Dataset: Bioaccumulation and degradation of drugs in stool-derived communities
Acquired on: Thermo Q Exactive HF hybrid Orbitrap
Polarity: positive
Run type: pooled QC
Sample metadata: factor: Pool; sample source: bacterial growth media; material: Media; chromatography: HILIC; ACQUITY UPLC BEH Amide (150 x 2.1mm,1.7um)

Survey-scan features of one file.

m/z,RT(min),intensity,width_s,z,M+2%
174.0762,0.75,1.4e6,3,-,-
180.1020,0.75,7.1e5,6,-,-
132.0658,0.75,5.7e5,3,-,-
64.0446,0.75,3.7e5,2,-,-
241.1549,0.75,3.4e5,4,-,-
169.0761,0.76,2.4e6,5,-,-
186.9811,0.76,1.6e6,15,-,-
159.1130,0.76,1.1e6,5,-,-
288.1345,0.76,7.8e5,3,-,-
511.2556,0.76,7.5e5,4,-,-
296.1355,0.76,7.3e5,5,-,-
75.1003,0.76,4.3e5,3,-,-
305.8995,0.76,3.8e5,7,-,-
247.1077,0.77,7.0e5,3,-,-
218.9758,0.77,5.8e5,4,-,-
439.1324,0.77,3.8e5,2,-,-
110.5215,0.77,3.7e5,2,-,-
171.1130,0.77,3.4e5,6,-,-
109.0764,0.77,4.7e5,9,-,-
122.0603,0.77,3.3e5,2,-,-
227.1544,0.78,4.1e6,3,1,-
113.9640,0.78,1.6e6,23,-,-
158.0813,0.78,1.4e6,5,-,-
139.9880,0.78,1.2e6,18,-,-
358.0569,0.78,9.0e5,4,-,-
291.1552,0.78,8.8e5,6,-,-
261.1448,0.78,8.3e5,6,-,-
89.5072,0.78,6.0e5,15,-,-
359.2657,0.78,5.9e5,4,-,-
70.0657,0.78,5.7e5,10,-,-
235.1079,0.78,4.5e5,5,-,-
95.0608,0.78,4.5e5,10,-,-
345.0796,0.78,4.3e5,2,-,-
264.9829,0.78,3.5e5,2,-,-
205.1701,0.79,3.6e6,5,1,-
184.9857,0.79,3.4e6,18,1,-
60.0450,0.79,2.6e6,20,-,-
176.0918,0.79,1.7e6,3,-,-
328.9156,0.79,1.4e6,10,-,-
97.9691,0.79,1.0e6,12,-,-
